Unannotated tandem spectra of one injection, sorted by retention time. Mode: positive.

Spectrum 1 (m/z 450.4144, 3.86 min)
+ (≤ 5 %): 89.061 / 141.130 / 209.049 / 281.049 / 285.974 / 329.307 / 433.158. ++ (5–25 %): 60.065 / 60.081 / 149.035 / 151.098 / 337.256 / 341.062 / 391.283 / 415.271 / 415.356. +++ (25–60 %): 433.383 / 450.410. ++++ (> 60 %): 59.064 / 347.314.

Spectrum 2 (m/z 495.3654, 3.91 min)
+ (≤ 5 %): 175.116 / 314.898 / 375.003 / 392.936 / 421.346 / 435.166 / 477.378 / 478.208. ++ (5–25 %): 103.134 / 183.043 / 256.976 / 268.892 / 323.349 / 333.313 / 361.340 / 372.953 / 379.351 / 431.357 / 435.339 / 449.357 / 459.342 / 460.331 / 467.372 / 477.351 / 477.388. +++ (25–60 %): 374.940 / 460.374. ++++ (> 60 %): 413.266 / 495.363.

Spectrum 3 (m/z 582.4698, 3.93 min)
+ (≤ 5 %): 192.139 / 355.931 / 400.989 / 403.297 / 461.956 / 524.360 / 547.404 / 565.483. ++ (5–25 %): 88.113. ++++ (> 60 %): 582.463.

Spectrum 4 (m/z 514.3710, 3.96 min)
+ (≤ 5 %): 71.084 / 81.075 / 125.056 / 131.084 / 143.067 / 149.060 / 165.126 / 167.032 / 175.151 / 240.947 / 341.273 / 359.287 / 393.326 / 450.353 / 479.351 / 479.368. ++ (5–25 %): 123.091 / 149.024 / 163.077 / 313.288 / 391.282 / 395.323 / 397.304 / 409.359 / 415.227 / 423.371 / 433.378 / 437.335 / 454.264 / 497.376. +++ (25–60 %): 331.297 / 349.313 / 391.317 / 409.330 / 497.349. ++++ (> 60 %): 514.374.

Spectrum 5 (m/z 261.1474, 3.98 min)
+ (≤ 5 %): 159.054. ++ (5–25 %): 54.990 / 159.006 / 159.032 / 160.002 / 178.061 / 200.030 / 200.977 / 261.146. +++ (25–60 %): 99.981 / 140.002 / 141.001. ++++ (> 60 %): 98.977.

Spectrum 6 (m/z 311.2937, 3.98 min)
++ (5–25 %): 57.074 / 69.074 / 88.118 / 294.177. +++ (25–60 %): 161.098 / 239.234 / 239.252 / 277.178. ++++ (> 60 %): 294.208.

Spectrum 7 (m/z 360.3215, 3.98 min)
+ (≤ 5 %): 214.953 / 240.992. ++ (5–25 %): 105.036 / 105.070 / 343.108 / 343.151. ++++ (> 60 %): 163.076.

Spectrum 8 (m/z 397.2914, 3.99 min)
+ (≤ 5 %): 71.091 / 249.081 / 285.159. ++ (5–25 %): 150.028 / 155.035 / 256.967 / 285.171 / 303.179 / 380.214. +++ (25–60 %): 149.025 / 173.044. ++++ (> 60 %): 397.291.

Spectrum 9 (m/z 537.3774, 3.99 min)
+ (≤ 5 %): 451.280 / 519.385. ++ (5–25 %): 153.054 / 281.043 / 281.056 / 357.311 / 372.939 / 372.950 / 389.344 / 390.955 / 416.954 / 434.947 / 477.335 / 477.349 / 504.113 / 520.363. +++ (25–60 %): 417.335 / 447.357 / 448.351. ++++ (> 60 %): 537.374.

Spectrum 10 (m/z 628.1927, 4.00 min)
+ (≤ 5 %): 207.033 / 241.076 / 285.012 / 299.058 / 359.022 / 611.166. ++ (5–25 %): 225.043 / 267.000 / 281.049 / 297.082 / 341.017 / 429.086 / 593.163. +++ (25–60 %): 223.063 / 445.118 / 628.196. ++++ (> 60 %): 355.070 / 371.101.

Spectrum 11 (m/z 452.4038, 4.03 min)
+ (≤ 5 %): 59.063 / 89.057 / 149.023 / 156.141 / 174.146 / 227.183 / 239.164 / 399.358 / 452.409. ++ (5–25 %): 121.101 / 133.085 / 239.146 / 271.939 / 305.246 / 337.275 / 417.338 / 434.359 / 435.332 / 435.353 / 435.393. +++ (25–60 %): 435.376. ++++ (> 60 %): 417.375.

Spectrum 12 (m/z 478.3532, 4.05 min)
+ (≤ 5 %): 88.077 / 229.001. ++ (5–25 %): 436.170. ++++ (> 60 %): 88.113.

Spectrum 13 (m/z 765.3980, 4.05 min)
+ (≤ 5 %): 294.089 / 378.184 / 486.145. ++ (5–25 %): 765.402. +++ (25–60 %): 542.206. ++++ (> 60 %): 748.370.

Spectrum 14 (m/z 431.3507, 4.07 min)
+ (≤ 5 %): 319.080. ++ (5–25 %): 57.073 / 71.084 / 85.105 / 95.084 / 151.075 / 167.070 / 174.147 / 175.151 / 189.098 / 203.112 / 297.266 / 387.040 / 413.350 / 413.383. +++ (25–60 %): 297.279. ++++ (> 60 %): 298.284 / 431.351.

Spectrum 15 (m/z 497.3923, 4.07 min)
+ (≤ 5 %): 88.112. ++ (5–25 %): 377.064 / 392.947. +++ (25–60 %): 59.064 / 436.993. ++++ (> 60 %): 497.390.

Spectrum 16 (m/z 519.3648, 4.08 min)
+ (≤ 5 %): 129.105 / 441.335 / 501.366. ++ (5–25 %): 181.050 / 413.262 / 459.351 / 489.356. +++ (25–60 %): 519.372. ++++ (> 60 %): 447.347.

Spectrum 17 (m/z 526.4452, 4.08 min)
+ (≤ 5 %): 136.059. ++ (5–25 %): 327.202. ++++ (> 60 %): 88.113 / 526.447.

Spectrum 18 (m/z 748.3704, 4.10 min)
+ (≤ 5 %): 184.071 / 219.179 / 284.072 / 294.086 / 322.113 / 391.283 / 448.232 / 542.180 / 542.234 / 618.309 / 644.087 / 674.367. ++ (5–25 %): 341.091 / 507.194 / 542.206 / 563.255 / 619.313 / 619.328 / 675.383 / 688.246 / 688.414 / 731.449. ++++ (> 60 %): 748.373.

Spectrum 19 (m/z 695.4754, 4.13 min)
++ (5–25 %): 242.112 / 579.526 / 597.417 / 635.199 / 635.313. +++ (25–60 %): 580.531 / 678.450. ++++ (> 60 %): 219.176.

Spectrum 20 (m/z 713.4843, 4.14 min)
+ (≤ 5 %): 560.304. ++ (5–25 %): 322.312 / 472.200 / 584.317 / 597.416 / 653.404 / 653.445 / 654.432. +++ (25–60 %): 163.111 / 413.271 / 678.480 / 678.507. ++++ (> 60 %): 219.172 / 528.276 / 713.474.

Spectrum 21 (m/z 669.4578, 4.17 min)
+ (≤ 5 %): 120.089 / 135.081 / 295.116 / 297.148 / 504.971 / 547.183. ++ (5–25 %): 119.086 / 133.064 / 235.148 / 238.164 / 238.177 / 413.196 / 414.195 / 415.209 / 416.211 / 531.290 / 532.263 / 532.283 / 669.449. +++ (25–60 %): 237.164 / 279.094 / 596.366. ++++ (> 60 %): 219.174 / 652.368.

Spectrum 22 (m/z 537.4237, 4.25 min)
+ (≤ 5 %): 149.049 / 195.035 / 299.054 / 300.058 / 323.045 / 330.946 / 375.279 / 399.039 / 425.331 / 433.274 / 433.308 / 435.186 / 448.368 / 451.298 / 475.210 / 476.990 / 477.026 / 477.218 / 477.268 / 478.105 / 479.370 / 519.380 / 520.128. ++ (5–25 %): 281.051 / 282.045 / 337.204 / 372.946 / 417.161 / 417.290 / 433.252 / 435.292 / 477.322 / 504.113 / 520.150. +++ (25–60 %): 59.063. ++++ (> 60 %): 537.424.

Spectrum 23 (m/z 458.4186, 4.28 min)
++ (5–25 %): 173.042 / 286.172 / 295.965 / 381.346 / 441.338 / 458.423. +++ (25–60 %): 416.299. ++++ (> 60 %): 88.114 / 398.295.

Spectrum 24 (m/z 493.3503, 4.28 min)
+ (≤ 5 %): 109.097. ++ (5–25 %): 60.082 / 103.138 / 123.046 / 149.018 / 153.052 / 187.152 / 219.109 / 308.104 / 331.225 / 359.260 / 363.168 / 373.324 / 387.338 / 391.284 / 420.235 / 433.270 / 433.285 / 469.262. +++ (25–60 %): 103.131 / 345.255 / 364.180 / 476.313. ++++ (> 60 %): 102.128 / 415.328 / 493.350.

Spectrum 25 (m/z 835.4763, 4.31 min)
+ (≤ 5 %): 184.073 / 355.052 / 355.073 / 585.200 / 748.394 / 817.490. ++ (5–25 %): 88.114 / 715.478 / 739.391 / 748.372 / 818.408. ++++ (> 60 %): 835.487.

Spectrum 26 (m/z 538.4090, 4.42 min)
++ (5–25 %): 137.059 / 147.064 / 177.092 / 191.106 / 201.123 / 219.146 / 225.044 / 261.183 / 275.200 / 283.047 / 297.085 / 303.229 / 317.253 / 345.248 / 373.282 / 373.952 / 383.334 / 397.346 / 397.365 / 403.352 / 425.338 / 475.384 / 503.107 / 505.104 / 520.367 / 521.380. +++ (25–60 %): 207.031 / 281.052 / 299.062 / 415.351 / 443.351 / 461.358 / 521.118. ++++ (> 60 %): 223.063 / 401.340 / 503.373.

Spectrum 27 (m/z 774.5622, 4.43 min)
++ (5–25 %): 184.074. ++++ (> 60 %): 756.551 / 774.557.

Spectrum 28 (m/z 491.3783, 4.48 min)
+ (≤ 5 %): 101.117 / 137.058 / 165.081 / 165.093 / 189.095 / 189.123 / 195.101 / 203.107 / 231.139 / 369.036 / 371.238 / 372.244 / 403.154 / 411.350 / 417.149 / 431.378 / 448.970 / 474.281. ++ (5–25 %): 100.113 / 151.074 / 167.069 / 413.342 / 431.163 / 449.362 / 473.374. +++ (25–60 %): 431.349. ++++ (> 60 %): 491.374.

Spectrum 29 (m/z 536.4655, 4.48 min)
+ (≤ 5 %): 69.078 / 83.086 / 85.032 / 117.069 / 144.102 / 147.064 / 149.042 / 223.080 / 297.127 / 299.058 / 299.078 / 326.967 / 339.258 / 341.019 / 385.304 / 411.081 / 413.240 / 415.974 / 420.232 / 501.360 / 503.091 / 519.128 / 519.335 / 519.382. ++ (5–25 %): 281.049 / 415.037 / 503.113 / 519.160. ++++ (> 60 %): 536.467.

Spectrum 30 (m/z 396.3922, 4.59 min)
+ (≤ 5 %): 88.110 / 119.074 / 292.074. ++ (5–25 %): 57.073 / 71.087 / 101.060 / 113.135 / 178.086 / 249.069 / 261.149 / 293.949 / 338.342 / 361.195 / 379.360. +++ (25–60 %): 379.214 / 396.389. ++++ (> 60 %): 59.064 / 149.025.

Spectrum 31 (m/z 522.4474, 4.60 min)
+ (≤ 5 %): 88.114 / 149.095 / 151.072 / 163.110 / 223.097 / 399.368 / 409.349 / 485.819. ++ (5–25 %): 165.092 / 427.356 / 505.383. +++ (25–60 %): 445.369. ++++ (> 60 %): 487.378.

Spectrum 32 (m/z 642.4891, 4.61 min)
+ (≤ 5 %): 467.373 / 491.326 / 625.374. ++ (5–25 %): 119.086 / 133.067 / 369.222 / 453.369. +++ (25–60 %): 642.494. ++++ (> 60 %): 625.413.

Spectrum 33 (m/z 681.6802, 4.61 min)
++ (5–25 %): 451.366 / 621.306 / 621.381 / 621.414. ++++ (> 60 %): 344.350.

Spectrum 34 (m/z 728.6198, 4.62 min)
+ (≤ 5 %): 113.133 / 279.146. ++ (5–25 %): 149.023 / 167.033 / 279.162 / 612.626. ++++ (> 60 %): 391.283.

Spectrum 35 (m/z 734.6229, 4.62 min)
+ (≤ 5 %): 279.158 / 415.337 / 676.516. ++ (5–25 %): 327.080 / 391.293 / 414.282 / 415.303 / 415.311 / 716.492 / 717.466 / 717.583. +++ (25–60 %): 734.626. ++++ (> 60 %): 397.291.

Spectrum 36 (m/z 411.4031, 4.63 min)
+ (≤ 5 %): 67.055 / 88.112. ++ (5–25 %): 95.088 / 149.021 / 151.027 / 152.026 / 394.300. +++ (25–60 %): 127.112 / 150.027 / 393.374 / 394.235. ++++ (> 60 %): 109.102.

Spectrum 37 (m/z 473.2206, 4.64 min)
+ (≤ 5 %): 147.116 / 165.031 / 229.003 / 305.036. ++ (5–25 %): 147.021 / 361.097. +++ (25–60 %): 473.223. ++++ (> 60 %): 417.158.

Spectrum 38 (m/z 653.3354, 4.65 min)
+ (≤ 5 %): 147.023 / 189.035 / 211.052 / 241.060 / 245.090 / 323.186 / 391.104 / 417.166 / 549.025. ++ (5–25 %): 353.184 / 447.169. ++++ (> 60 %): 653.335.

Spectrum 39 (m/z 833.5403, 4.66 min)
+ (≤ 5 %): 163.111 / 213.091 / 217.159 / 220.097 / 260.168 / 306.111 / 346.179 / 380.186 / 468.213 / 486.224 / 498.228 / 519.195 / 552.340 / 562.333 / 564.344 / 580.338 / 630.306 / 631.319 / 686.383 / 742.444 / 743.453 / 759.459 / 759.501 / 760.456 / 775.539 / 780.513 / 798.499 / 816.519 / 830.851. ++ (5–25 %): 219.174 / 417.159 / 524.272 / 592.267 / 648.326 / 704.388. ++++ (> 60 %): 833.541.

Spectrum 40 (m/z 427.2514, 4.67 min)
++ (5–25 %): 164.981 / 180.987 / 194.109 / 196.972 / 247.065 / 367.184. +++ (25–60 %): 179.002 / 194.994. ++++ (> 60 %): 427.253.

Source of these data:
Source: Homo sapiens
Study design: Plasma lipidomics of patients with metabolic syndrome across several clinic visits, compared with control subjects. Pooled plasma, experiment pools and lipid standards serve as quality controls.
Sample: time: visit 4; material: plasma; clinical group: metabolic syndrome
Title: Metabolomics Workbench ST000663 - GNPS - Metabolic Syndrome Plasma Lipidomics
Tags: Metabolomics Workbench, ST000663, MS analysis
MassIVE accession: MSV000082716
